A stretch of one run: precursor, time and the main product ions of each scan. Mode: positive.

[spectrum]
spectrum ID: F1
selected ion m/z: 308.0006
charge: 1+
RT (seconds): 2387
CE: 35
    m/z (Th)     Relative
    175.0760            8
    180.0975            3
    201.9644           30
    208.0811            8
    209.1311            9
    216.1185            2
    223.0524            2
    238.0013            3
    244.0519           88
    245.0773           14
    265.9245           53
    279.9937          100

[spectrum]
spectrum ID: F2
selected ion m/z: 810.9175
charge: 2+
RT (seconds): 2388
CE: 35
    m/z (Th)     Relative
    666.0581           23
    666.9045            5
    680.0500           83
    681.0727            8
    722.6136           25
    727.7576            6
    736.3604          100
    737.0225           78
    788.1500           30
    793.5312           12
    801.6697            5
    994.4646            5
   1065.4761           11
   1066.5339            6
   1164.5317           26
   1165.5642           15
   1221.5498           12
   1222.5721            7

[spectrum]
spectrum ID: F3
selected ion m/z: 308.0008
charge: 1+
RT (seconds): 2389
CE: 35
    m/z (Th)     Relative
    175.0094            9
    180.1060            3
    201.9782           29
    208.0651            8
    209.1840            9
    215.9983            2
    223.0416            2
    238.0752            2
    240.0380            1
    244.0262           87
    245.1302           12
    265.9445           51
    280.0025          100

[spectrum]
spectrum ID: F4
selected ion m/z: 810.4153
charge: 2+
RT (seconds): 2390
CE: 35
    m/z (Th)     Relative
    666.0980           22
    680.1024           84
    681.0063            7
    722.3853           15
    723.0469           11
    727.7010            6
    736.3854          100
    737.0013           74
    788.0681           30
    793.5887           16
    801.6099            6
    994.4863            7
   1065.4827           10
   1066.4797            7
   1164.5199           28
   1165.5339           16
   1221.5166           12
   1222.5458            6

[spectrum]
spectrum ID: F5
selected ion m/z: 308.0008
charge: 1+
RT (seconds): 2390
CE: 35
    m/z (Th)     Relative
    174.9736            9
    180.1184            3
    202.0715           28
    208.0840            8
    209.1585           10
    216.1321            2
    222.9444            2
    237.9510            3
    244.0497           90
    245.0450           14
    265.9739           51
    280.0198          100

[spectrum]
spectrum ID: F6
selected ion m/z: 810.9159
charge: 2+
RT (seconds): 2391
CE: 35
    m/z (Th)     Relative
    583.3328            3
    666.1062           15
    680.0515           52
    681.0684            5
    722.6420           13
    728.0015            4
    736.5763          100
    737.4500            7
    788.0984           18
    793.2475            9
    801.7158            4
    994.4460            5
   1065.4686            8
   1066.4683            4
   1164.4849           17
   1165.5359           10
   1221.6206            8
   1222.6156            5

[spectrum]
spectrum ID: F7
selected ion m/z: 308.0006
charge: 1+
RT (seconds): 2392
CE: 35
    m/z (Th)     Relative
    175.0768            9
    180.0706            3
    201.9874           31
    208.0870            8
    209.0918            9
    216.1500            2
    223.0419            2
    238.0639            3
    240.0728            1
    244.0484           92
    245.1185           13
    265.9550           57
    279.9960          100

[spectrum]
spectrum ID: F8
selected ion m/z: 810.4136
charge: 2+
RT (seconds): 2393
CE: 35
    m/z (Th)     Relative
    666.1104           21
    679.7800           52
    680.4800           44
    722.3691           11
    723.0240           11
    727.7131            9
    736.3348          100
    737.0172           70
    787.8925           18
    788.5587           14
    793.5486           12
    801.6978            7
    994.4810            6
   1065.5033           12
   1066.5311            6
   1164.5326           26
   1165.5454           13
   1221.5697           12

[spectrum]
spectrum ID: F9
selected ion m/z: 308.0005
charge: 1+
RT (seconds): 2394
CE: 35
    m/z (Th)     Relative
    175.0404            8
    180.1369            3
    201.9943           27
    208.0634            7
    209.1529            9
    215.9720            2
    223.0224            2
    237.9473            3
    240.0388            1
    244.0385           88
    245.0562           12
    265.9539           49
    279.9812          100

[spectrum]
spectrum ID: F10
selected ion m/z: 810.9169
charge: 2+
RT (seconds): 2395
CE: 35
    m/z (Th)     Relative
    570.3550            6
    666.0781           26
    680.0520           86
    681.0262            7
    722.6392           22
    727.7399            9
    736.3659          100
    736.9968           70
    788.1516           27
    792.9324            7
    793.6246           13
    994.4200            7
   1065.4926           13
   1066.5254            6
   1164.5664           28
   1165.5615           17
   1221.5784           11
   1222.6151            6

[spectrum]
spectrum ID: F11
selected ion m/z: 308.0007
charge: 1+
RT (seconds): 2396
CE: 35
    m/z (Th)     Relative
    175.0033            9
    180.1709            4
    201.9642           29
    208.0738            8
    209.0873            8
    216.0401            2
    223.0723            2
    238.0848            3
    239.9983            1
    244.0504           93
    245.0516           13
    265.9302           51
    280.0021          100

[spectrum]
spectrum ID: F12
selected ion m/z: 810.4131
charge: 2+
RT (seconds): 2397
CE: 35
    m/z (Th)     Relative
    570.3519            4
    666.1024           14
    679.8332           33
    680.4373           20
    681.0479            6
    722.3508            9
    723.1091            8
    727.7034            4
    736.5797          100
    737.4567            8
    788.1251           20
    793.1684            6
    994.4788            5
   1065.5430            8
   1164.5046           16
   1165.5425           10
   1221.5914            7
   1222.5928            5

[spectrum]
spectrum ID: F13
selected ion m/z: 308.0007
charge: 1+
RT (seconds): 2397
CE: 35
    m/z (Th)     Relative
    175.0425            9
    180.0746            3
    201.9806           28
    208.0699            8
    209.1695            8
    216.0409            2
    223.0716            2
    237.9625            4
    244.0318           87
    245.1328           13
    265.9477           52
    279.9771          100

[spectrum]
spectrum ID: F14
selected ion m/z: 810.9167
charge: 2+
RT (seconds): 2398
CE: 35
    m/z (Th)     Relative
    570.3589            7
    666.0803           25
    679.8215           45
    680.4627           42
    722.3956           13
    723.0047           11
    727.7073            6
    736.3526          100
    737.0173           72
    788.0784           29
    793.2063           15
    994.4626            6
   1065.4733           12
   1066.4752            7
   1164.5291           30
   1165.5132           14
   1221.5920           10
   1222.5709            6

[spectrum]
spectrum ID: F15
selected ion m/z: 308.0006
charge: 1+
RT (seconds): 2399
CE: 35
    m/z (Th)     Relative
    106.0665            1
    174.9907            8
    180.1458            3
    201.9936           26
    208.0434            7
    209.0669            9
    216.0403            2
    223.0226            2
    238.0179            2
    244.0464           88
    245.1213           12
    265.9453           52
    280.0327          100

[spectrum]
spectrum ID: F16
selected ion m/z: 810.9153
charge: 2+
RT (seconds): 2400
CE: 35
    m/z (Th)     Relative
    665.8219            8
    666.6380            6
    679.8120           31
    680.4510           28
    722.6274           13
    727.6710            5
    736.5923          100
    737.4634            8
    787.8637           12
    788.5165           10
    792.7699            4
    793.5343            8
   1065.5057            7
   1066.5366            4
   1164.5513           18
   1165.5868            9
   1221.5653            8
   1222.6096            5

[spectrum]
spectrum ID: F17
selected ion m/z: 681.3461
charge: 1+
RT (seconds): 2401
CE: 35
    m/z (Th)     Relative
    453.2471          100
    454.2606            1
    469.2543           69
    519.2831            4
    635.2893            2
    663.3368            3

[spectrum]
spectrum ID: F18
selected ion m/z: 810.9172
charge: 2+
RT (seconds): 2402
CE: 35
    m/z (Th)     Relative
    666.1426           12
    680.0663           52
    680.9551            4
    722.6163           14
    727.6817            5
    736.5908          100
    737.4479            7
    787.9348           10
    788.5941            8
    792.7816            3
    793.4006            7
    994.4636            4
   1065.4679            7
   1066.5083            3
   1164.5403           17
   1165.5906           10
   1221.5564            7
   1222.5791            4

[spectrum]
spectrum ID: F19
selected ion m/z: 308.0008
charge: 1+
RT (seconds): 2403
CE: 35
    m/z (Th)     Relative
    175.0060            8
    180.0452            3
    202.0100           27
    208.0878            7
    209.1866            9
    216.1593            2
    223.0554            2
    237.9913            2
    239.9849            1
    244.0276           88
    245.0441           13
    265.9688           48
    280.0147          100

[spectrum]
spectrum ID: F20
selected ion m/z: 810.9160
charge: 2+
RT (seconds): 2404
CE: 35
    m/z (Th)     Relative
    666.0352           13
    680.0751           51
    681.0150            4
    722.6290           16
    728.0532            5
    736.5813          100
    737.4753            7
    788.0770           16
    788.9271            3
    793.2273           10
    794.0994            3
    801.6913            4
   1065.4470            6
   1066.5540            4
   1164.5126           18
   1165.5034            8
   1221.5933            7
   1222.5797            5

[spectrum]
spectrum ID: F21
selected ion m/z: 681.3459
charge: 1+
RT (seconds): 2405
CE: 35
    m/z (Th)     Relative
    251.2221            1
    439.2411            1
    453.2677          100
    454.3024            1
    469.2435           78
    519.2695            3
    635.3452            1
    663.3231            1

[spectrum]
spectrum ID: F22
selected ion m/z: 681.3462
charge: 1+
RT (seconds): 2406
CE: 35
    m/z (Th)     Relative
    453.2282          100
    454.2903            1
    469.2101           73
    519.3278            3
    663.4085            1

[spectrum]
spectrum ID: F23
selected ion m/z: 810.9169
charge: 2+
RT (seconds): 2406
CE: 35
    m/z (Th)     Relative
    666.1196           14
    680.0447           49
    680.9881            5
    722.6135           14
    728.0600            5
    736.5953          100
    737.4464            8
    788.1039           19
    792.8400            3
    793.5901            8
    801.6929            3
    994.4589            4
   1065.4901            7
   1066.5093            4
   1164.5118           15
   1165.5972           10
   1221.5559            7
   1222.6030            4

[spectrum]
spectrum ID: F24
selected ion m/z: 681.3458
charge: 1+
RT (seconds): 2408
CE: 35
    m/z (Th)     Relative
    453.2394          100
    454.3640            1
    469.2189           82
    519.3054            3

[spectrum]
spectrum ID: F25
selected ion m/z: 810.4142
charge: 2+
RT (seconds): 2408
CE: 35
    m/z (Th)     Relative
    666.0775           25
    679.8469           55
    680.4982           33
    722.6755           24
    727.6804            7
    736.3691          100
    737.0009           73
    788.1841           33
    793.1021           13
    793.9633            5
    801.7492            6
    994.5136            8
   1065.4597           13
   1066.4579            5
   1164.5239           29
   1165.5936           16
   1221.5961           11
   1222.6182            6

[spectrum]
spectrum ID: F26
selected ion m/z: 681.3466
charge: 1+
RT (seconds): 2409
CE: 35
    m/z (Th)     Relative
    439.3051            1
    453.2624          100
    454.2761            2
    469.2024           87
    470.2938            2
    519.3765            3
    653.4263            1

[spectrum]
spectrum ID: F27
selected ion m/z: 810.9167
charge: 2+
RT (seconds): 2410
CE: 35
    m/z (Th)     Relative
    666.0675           23
    679.8726           54
    680.4935           35
    722.5926           23
    727.6791            9
    736.3538          100
    737.0181           76
    788.2009           32
    792.7514            4
    793.4424           15
    801.6872            7
    994.4756            7
   1065.4907           11
   1066.5537            6
   1164.4714           28
   1165.5127           16
   1221.5736           12
   1222.5984            7

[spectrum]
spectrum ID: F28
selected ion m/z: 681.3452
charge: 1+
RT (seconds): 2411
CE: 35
    m/z (Th)     Relative
    251.2195            1
    453.2509          100
    454.2563            1
    469.2240           90
    519.3599            2

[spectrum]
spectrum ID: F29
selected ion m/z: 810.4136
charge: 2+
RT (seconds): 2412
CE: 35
    m/z (Th)     Relative
    666.0538           13
    680.0488           50
    680.9297            6
    722.6237           12
    727.7701            5
    736.5825          100
    737.3880           11
    788.1451           18
    792.8102            3
    793.5952            9
    801.7682            3
    994.4453            5
   1065.4915            7
   1066.5115            4
   1164.5195           17
   1165.5701           10
   1221.5789            7
   1222.6267            6

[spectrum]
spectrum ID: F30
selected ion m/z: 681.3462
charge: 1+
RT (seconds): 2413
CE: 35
    m/z (Th)     Relative
    307.2853            1
    453.2521          100
    454.2913            1
    469.2477           90
    501.3878            1
    519.3813            2

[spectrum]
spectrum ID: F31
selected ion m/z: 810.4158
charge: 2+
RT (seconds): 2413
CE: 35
    m/z (Th)     Relative
    666.0779           21
    679.8278           54
    680.4608           51
    722.6410           23
    727.7087            9
    736.3759          100
    737.0214           80
    788.0914           28
    793.2473           14
    801.6403            5
    994.4925            7
   1065.4869           14
   1066.5518            8
   1164.5219           28
   1165.5752           18
   1166.6149            5
   1221.5659           12
   1222.5070            8

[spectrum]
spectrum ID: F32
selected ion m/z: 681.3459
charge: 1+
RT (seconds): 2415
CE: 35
    m/z (Th)     Relative
    251.1666            1
    307.2473            1
    453.2173          100
    469.2473           98
    470.3818            1
    519.4062            2

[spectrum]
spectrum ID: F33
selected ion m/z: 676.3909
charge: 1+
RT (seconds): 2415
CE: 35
    m/z (Th)     Relative
    244.1157           14
    461.4185           87
    479.2672          100
    515.4078           17
    556.3405           15
    569.4290           17
    587.2303           35
    605.1682           52
    608.7691           13
    614.4561           12
    617.9948           15
    623.0810           96
    623.6989           29
    629.9155           13
    632.1198           13
    635.3314           20
    640.9863           27
    658.2051           47

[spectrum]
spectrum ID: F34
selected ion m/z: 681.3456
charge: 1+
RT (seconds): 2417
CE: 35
    m/z (Th)     Relative
    251.2081            1
    453.2458           88
    454.2678            1
    469.2513          100
    519.3969            2

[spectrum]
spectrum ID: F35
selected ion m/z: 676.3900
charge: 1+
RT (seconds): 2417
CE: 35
    m/z (Th)     Relative
    391.2776           14
    404.0744           14
    443.4282           13
    451.3981           23
    461.3771          100
    479.2706           51
    514.1199           16
    515.6000           15
    587.4479           16
    600.4265           16
    605.1422           26
    605.7811           15
    623.2404           91
    630.1646           14
    648.1558           23
    649.3216           22
    658.2933           32
    667.2889           17

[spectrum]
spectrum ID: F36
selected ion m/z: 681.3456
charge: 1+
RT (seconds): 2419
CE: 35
    m/z (Th)     Relative
    251.1844            1
    453.2559           85
    469.2460          100
    470.2579            1
    519.3926            3

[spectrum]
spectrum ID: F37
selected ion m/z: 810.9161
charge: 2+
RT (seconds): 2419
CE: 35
    m/z (Th)     Relative
    666.0831           13
    679.7765           31
    680.3879           23
    681.0092            5
    722.6116           15
    727.7255            5
    736.5690          100
    737.4717            7
    788.1194           18
    792.7919            4
    793.5450            9
    994.4905            4
   1065.4204            7
   1066.4865            4
   1164.5052           18
   1165.5702           10
   1221.6045            6
   1222.5879            5

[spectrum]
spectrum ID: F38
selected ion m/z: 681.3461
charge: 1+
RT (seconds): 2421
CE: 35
    m/z (Th)     Relative
    453.2231           72
    469.2545          100
    470.3132            1
    501.2229            1
    519.3795            3

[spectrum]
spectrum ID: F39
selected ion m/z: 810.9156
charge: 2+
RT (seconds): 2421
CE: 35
    m/z (Th)     Relative
    666.0817           15
    680.0405           56
    680.9910            6
    722.6516           16
    728.0934            4
    736.5643          100
    737.4361           11
    788.1284           18
    792.8585            5
    793.5270            8
    801.6017            3
    994.4625            4
   1065.5037            8
   1066.4341            4
   1164.5332           18
   1165.5251           10
   1221.5674            8
   1222.5828            4

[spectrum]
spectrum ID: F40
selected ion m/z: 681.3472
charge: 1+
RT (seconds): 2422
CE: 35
    m/z (Th)     Relative
    251.2362            1
    307.2122            1
    453.2512           69
    469.2609          100
    470.2697            1
    519.3171            2

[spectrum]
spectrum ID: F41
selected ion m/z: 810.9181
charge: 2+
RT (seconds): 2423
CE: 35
    m/z (Th)     Relative
    665.9509           10
    666.5591            5
    680.1249           57
    722.6807           13
    728.2011            4
    736.5873          100
    737.4322            7
    787.9111           11
    788.5948            9
    793.3273           10
    794.0892            3
    994.4919            3
   1065.4941            7
   1066.5449            3
   1164.5200           18
   1165.5459            9
   1221.5688            7
   1222.6298            4

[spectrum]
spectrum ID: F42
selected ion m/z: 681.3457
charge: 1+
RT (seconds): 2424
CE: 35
    m/z (Th)     Relative
    453.2260           60
    469.2025          100
    470.3245            1
    519.3200            2

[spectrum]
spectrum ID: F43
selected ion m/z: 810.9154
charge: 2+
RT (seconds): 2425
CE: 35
    m/z (Th)     Relative
    666.0663           26
    679.8707           55
    680.5000           37
    722.4109           13
    723.0615           15
    727.6487            8
    736.3618          100
    736.9996           81
    788.1104           30
    793.3177           20
    801.6246            8
    994.4722            8
   1065.4641           14
   1066.4656            7
   1164.5266           26
   1165.5856           18
   1221.5638           11
   1222.6250            9

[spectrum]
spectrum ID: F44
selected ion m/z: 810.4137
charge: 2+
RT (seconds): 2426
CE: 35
    m/z (Th)     Relative
    666.1252           23
    679.8046           51
    680.4943           42
    722.5928           22
    728.0114            7
    736.3422          100
    736.9898           71
    788.1134           29
    792.7888            6
    793.4426           10
    794.0496            5
    994.4505            7
   1065.4907           13
   1066.5386            5
   1164.5061           27
   1165.5569           13
   1221.5442           12
   1222.5442            6

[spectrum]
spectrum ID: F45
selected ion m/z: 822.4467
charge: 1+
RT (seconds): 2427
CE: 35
    m/z (Th)     Relative
    463.4199           36
    478.2457           19
    553.5839           48
    607.3342          100
    668.5930           57
    677.0950           21
    682.5818           77
    691.5715           17
    725.0598           22
    733.6259           23
    739.0450           48
    751.3200           20
    768.6682           15
    769.3155           27
    799.2910           20
    804.4304           48
    812.7747           93
    813.6295           45

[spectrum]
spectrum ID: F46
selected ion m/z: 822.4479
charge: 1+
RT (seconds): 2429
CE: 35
    m/z (Th)     Relative
    463.2982           39
    478.2475           17
    553.5980           67
    607.2808           92
    668.5035           42
    676.8994           16
    682.2783           41
    683.0034           56
    691.5635           18
    724.8942           17
    733.6387           25
    739.0633           39
    751.3699           20
    769.1960           39
    804.2325           38
    805.1334           31
    812.6917          100
    813.4825           39

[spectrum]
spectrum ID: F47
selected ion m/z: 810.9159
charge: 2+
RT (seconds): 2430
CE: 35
    m/z (Th)     Relative
    666.1075           18
    679.8568           36
    680.5157           23
    722.6467           16
    727.7466            5
    736.5908          100
    737.4641           10
    788.0775           20
    793.1874           10
    793.9963            4
    801.7335            3
    994.4321            4
   1065.4753            8
   1066.5717            4
   1164.5118           19
   1165.5403           10
   1221.5696            8
   1222.5662            5

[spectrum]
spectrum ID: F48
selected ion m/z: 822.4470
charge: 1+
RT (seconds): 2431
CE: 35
    m/z (Th)     Relative
    463.2894           42
    478.2782           15
    553.6112           72
    607.2974          100
    648.4020           15
    668.5948           50
    677.0649           30
    682.2618           35
    683.0262           38
    691.0665           20
    725.1652           19
    739.1072           42
    751.3709           20
    769.3284           27
    799.3323           20
    804.6404           50
    812.7202           98
    813.6498           35

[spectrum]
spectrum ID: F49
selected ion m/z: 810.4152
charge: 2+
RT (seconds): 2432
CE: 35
    m/z (Th)     Relative
    666.0889           24
    679.8703           53
    680.4925           36
    722.6504           24
    727.7481            8
    736.3848          100
    737.0005           67
    788.1573           29
    793.1732           14
    794.0832            6
    801.6169            5
    994.4710            6
   1065.4733           12
   1066.5801            5
   1164.5293           28
   1165.5547           14
   1221.5800           12
   1222.6089            7

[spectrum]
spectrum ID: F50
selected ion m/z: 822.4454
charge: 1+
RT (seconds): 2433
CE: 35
    m/z (Th)     Relative
    463.3094           40
    478.4142           16
    553.6243           91
    606.8394           14
    607.4466          100
    668.5930           52
    682.3568           35
    682.9781           40
    725.1224           22
    733.5608           22
    738.8493           35
    739.5247           21
    751.3848           24
    769.1069           39
    803.6773           18
    804.5582           53
    812.7350           93
    813.5861           57

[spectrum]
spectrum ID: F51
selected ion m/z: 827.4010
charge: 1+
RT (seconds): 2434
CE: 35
    m/z (Th)     Relative
    405.1664            1
    453.2468            9
    615.3071          100
    616.4155            3
    665.3948           10
    711.2862            6
    729.4390            3
    809.5014            1

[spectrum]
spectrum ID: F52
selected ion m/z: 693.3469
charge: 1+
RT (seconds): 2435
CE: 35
    m/z (Th)     Relative
    465.2236          100
    466.3160            1
    469.2516           44
    531.3399            2
    639.2230            1
    649.3098            4

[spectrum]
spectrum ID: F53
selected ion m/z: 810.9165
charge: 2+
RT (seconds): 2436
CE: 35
    m/z (Th)     Relative
    665.8410           11
    666.4919           12
    680.0324           88
    680.9252            8
    722.7441           26
    727.6789            9
    736.3675          100
    737.0052           77
    788.0960           24
    793.1823           15
    794.1190            6
    801.6396            5
   1065.4622           12
   1066.5183            7
   1164.4918           25
   1165.5933           16
   1221.6196           12
   1222.6621            6

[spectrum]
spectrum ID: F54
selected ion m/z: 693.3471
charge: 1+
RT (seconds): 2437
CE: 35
    m/z (Th)     Relative
    423.2812            3
    465.2266          100
    466.3457            1
    469.2126           72
    531.3388            2
    639.2289            5
    640.3434            1
    649.4252            3

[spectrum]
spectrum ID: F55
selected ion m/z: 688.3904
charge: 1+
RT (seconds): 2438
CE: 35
    m/z (Th)     Relative
    267.2911           15
    349.0283           18
    394.8067           24
    396.2737           20
    424.4280           23
    456.6993           22
    475.2040           28
    504.4293           26
    519.2894           43
    524.7382           18
    526.4254           34
    544.4128           19
    550.1519           17
    565.4982           22
    656.2505           19
    670.3563          100
    671.4545           33
    678.7936           16

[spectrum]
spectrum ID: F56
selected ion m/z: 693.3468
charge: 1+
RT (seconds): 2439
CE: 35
    m/z (Th)     Relative
    423.2677            3
    465.2556           73
    469.2358          100
    470.3969            1
    495.2887            1
    531.2950            2
    639.2437            4
    640.2413            2
    649.3840            6

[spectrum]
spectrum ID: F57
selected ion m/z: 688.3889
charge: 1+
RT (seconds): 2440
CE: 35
    m/z (Th)     Relative
    342.1811           12
    405.8279           13
    453.2719           14
    477.2769           14
    489.6852           17
    502.2650           15
    518.6853           13
    519.3791           11
    526.3975           14
    547.4008           15
    552.8460           11
    608.5065           13
    644.9542           14
    652.2965           11
    653.3026           13
    665.8486           12
    670.3953          100
    671.2316           19

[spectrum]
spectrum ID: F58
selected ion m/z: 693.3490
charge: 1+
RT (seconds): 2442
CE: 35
    m/z (Th)     Relative
    423.3041            3
    445.3398            1
    465.2787           55
    466.2021            1
    469.2339          100
    495.2397            1
    531.2774            2
    639.2428            4
    640.2127            2
    649.3187           16

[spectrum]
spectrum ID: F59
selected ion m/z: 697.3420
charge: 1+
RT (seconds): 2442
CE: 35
    m/z (Th)     Relative
    373.2261           50
    385.2446           55
    425.3406           53
    453.2489           86
    457.2122           45
    469.3915           66
    484.2559           45
    499.2372           48
    525.2636           38
    553.3113           67
    567.3221           55
    568.2228           50
    595.3399          100
    596.2538           47
    609.3820           35
    637.4290           63
    651.3433           87
    679.3211           95

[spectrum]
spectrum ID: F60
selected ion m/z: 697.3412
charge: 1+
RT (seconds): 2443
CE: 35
    m/z (Th)     Relative
    373.2205           33
    385.2457           33
    425.3757           39
    453.2437           72
    457.2125           35
    469.2062           69
    484.1804           41
    499.3724           27
    513.3229           30
    525.2589           31
    553.3352           51
    567.3719           52
    568.2833           36
    595.3292           75
    596.2540           38
    637.4554           51
    651.3568          100
    679.3275           72

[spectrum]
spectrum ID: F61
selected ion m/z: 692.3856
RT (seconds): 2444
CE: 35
    m/z (Th)     Relative
    267.1909            6
    269.2396            6
    283.2032            4
    355.3670            5
    393.3965            3
    411.3511            8
    423.3380           47
    459.3660            8
    465.2521           56
    469.3016          100
    477.3362           17
    495.1735           22
    531.2576            6
    621.2415            7
    639.2535           77
    649.2907            4
    656.5966            2
    657.2303            6

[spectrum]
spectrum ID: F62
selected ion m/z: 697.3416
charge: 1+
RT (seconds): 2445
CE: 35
    m/z (Th)     Relative
    373.2220           18
    385.2149           18
    425.3337           19
    453.2422           33
    457.2025           19
    469.2225           38
    484.2542           17
    499.3301           14
    525.2883           13
    553.3242           26
    567.3638           47
    568.2629           18
    595.3274           37
    596.2834           17
    609.4000           12
    637.3284           26
    651.3428          100
    679.3223           42

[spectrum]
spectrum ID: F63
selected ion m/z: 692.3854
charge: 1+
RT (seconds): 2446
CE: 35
    m/z (Th)     Relative
    267.1739            2
    269.2953            2
    283.1821            1
    307.2407            1
    355.2743            2
    411.4598            2
    423.2975            8
    459.1825            1
    465.2682           59
    469.2279          100
    477.3807            4
    495.2235            4
    531.2263            3
    621.2834            3
    639.1833           14
    648.3233            2
    649.4376            8
    656.8530            2

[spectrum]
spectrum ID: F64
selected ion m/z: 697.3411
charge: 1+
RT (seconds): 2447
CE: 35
    m/z (Th)     Relative
    373.2198           10
    385.2861           10
    425.3357            9
    453.2775           15
    457.2726            9
    469.2731           20
    484.2505            8
    525.2744            9
    553.3641           10
    567.3815           37
    568.2967            9
    595.3918           17
    596.2916            8
    609.3858            9
    637.3721           13
    651.3576          100
    679.3126           18
    680.3785            7

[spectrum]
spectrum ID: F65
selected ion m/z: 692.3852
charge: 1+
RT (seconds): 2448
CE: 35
    m/z (Th)     Relative
    267.1283            7
    269.0220            5
    283.2339            4
    285.2858            3
    355.2946            4
    411.2650            7
    423.3719           53
    459.3743            5
    465.2709           33
    469.2639           71
    477.2565           27
    495.2139           24
    621.3904            8
    639.1623          100
    649.3437           10
    656.3412            4
    657.1509           10
    674.3989            4

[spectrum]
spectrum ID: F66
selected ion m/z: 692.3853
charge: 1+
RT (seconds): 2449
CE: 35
    m/z (Th)     Relative
    243.1700            1
    267.0366            3
    355.4394            2
    393.1592            3
    423.1672            9
    465.3414           63
    467.2600            4
    469.2469          100
    477.3583            4
    495.2122            5
    530.7401            2
    531.3419            1
    621.3286            3
    639.0908           17
    648.4598            2
    649.4655           13
    657.2099            2
    665.4080            2

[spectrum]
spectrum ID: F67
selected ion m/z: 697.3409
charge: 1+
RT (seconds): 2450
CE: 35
    m/z (Th)     Relative
    373.1263            6
    385.2910            6
    425.2852            5
    453.2518           10
    457.1816            6
    469.2820           15
    484.2308            5
    485.3318            4
    499.2567            5
    525.2567            5
    553.3409            7
    567.3579           36
    568.2712            6
    595.3538           12
    596.2997            5
    637.3500            7
    651.3278          100
    679.3207           13

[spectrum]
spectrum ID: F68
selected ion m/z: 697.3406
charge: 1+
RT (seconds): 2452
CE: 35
    m/z (Th)     Relative
    373.2518            4
    385.3176            5
    425.2703            4
    453.2624            8
    457.1863            4
    467.1886            3
    469.2340           12
    484.2231            4
    485.3516            3
    499.4250            3
    525.2968            4
    553.3458            6
    567.3481           34
    595.3146            9
    596.2762            4
    637.3949            7
    651.3737          100
    679.3640           11

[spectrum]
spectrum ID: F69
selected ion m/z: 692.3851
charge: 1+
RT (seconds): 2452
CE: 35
    m/z (Th)     Relative
    269.2698            8
    322.3256            7
    355.3859            5
    423.3361           50
    428.2906            7
    459.2877            6
    465.2842           67
    467.2195           11
    468.6968            8
    469.2977          100
    477.4294           26
    495.1643           33
    531.4090            7
    621.3559           18
    639.2709           81
    649.4100            9
    656.9955           13
    674.3518           13

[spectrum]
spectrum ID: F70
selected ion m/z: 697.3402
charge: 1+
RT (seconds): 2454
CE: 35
    m/z (Th)     Relative
    373.2355            3
    385.2286            3
    425.3477            3
    453.2108            5
    457.2463            2
    467.2007            4
    469.2369           10
    484.2382            3
    485.2353            2
    525.2946            3
    553.3295            4
    567.3490           34
    568.2606            3
    595.3559            7
    596.3185            3
    637.3342            4
    651.3459          100
    679.3200            8

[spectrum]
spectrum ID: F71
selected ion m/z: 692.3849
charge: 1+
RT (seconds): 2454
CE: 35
    m/z (Th)     Relative
    267.2391            4
    423.2689           27
    459.3793            5
    465.2492           82
    466.3275            8
    467.2098            7
    468.2932            7
    469.2951          100
    477.3576           12
    495.3597           13
    530.3784            6
    531.3724            5
    638.1650            5
    639.3409           34
    648.5191            6
    649.5128           19
    660.3725            6
    674.7891            6

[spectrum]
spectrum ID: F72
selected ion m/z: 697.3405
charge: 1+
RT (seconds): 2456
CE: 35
    m/z (Th)     Relative
    373.2061            2
    385.3016            2
    425.2240            2
    453.3192            4
    457.3287            2
    467.2572            4
    469.2345            9
    485.1948            2
    499.1700            2
    525.2613            2
    553.3409            2
    567.3525           33
    568.2835            2
    595.3022            5
    596.2922            2
    637.3423            3
    651.3635          100
    679.3293            8

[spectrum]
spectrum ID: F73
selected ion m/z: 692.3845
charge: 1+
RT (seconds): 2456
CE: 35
    m/z (Th)     Relative
    269.1582           13
    283.0701            7
    411.1970            8
    423.3515           57
    459.3060           18
    465.2690           59
    466.2580            8
    467.2167            9
    469.2784           74
    477.4240           42
    495.0554           34
    621.3984           18
    638.5847           13
    639.2952          100
    648.4080           21
    649.3755           14
    656.6618           25
    674.4841            8

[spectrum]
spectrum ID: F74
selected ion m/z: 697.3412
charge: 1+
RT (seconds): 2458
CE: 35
    m/z (Th)     Relative
    373.1380            1
    385.2714            1
    425.2117            2
    453.3617            3
    457.1906            2
    467.2441            4
    469.2198            7
    485.3120            2
    499.2836            1
    525.1891            1
    553.3477            2
    567.3753           31
    568.2999            2
    595.3343            4
    596.3008            2
    637.3646            2
    651.3745          100
    679.3495            7

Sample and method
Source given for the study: Eucommia ulmoides
MS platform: LTQ-FT (Thermo Fisher Scientific)
Sample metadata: tissue: leaf; isolate: KDRI2022_SE33_EU0001; organism: Eucommia ulmoides
Dataset: Eucommia ulmoides leaf metabolite analysis
Accession: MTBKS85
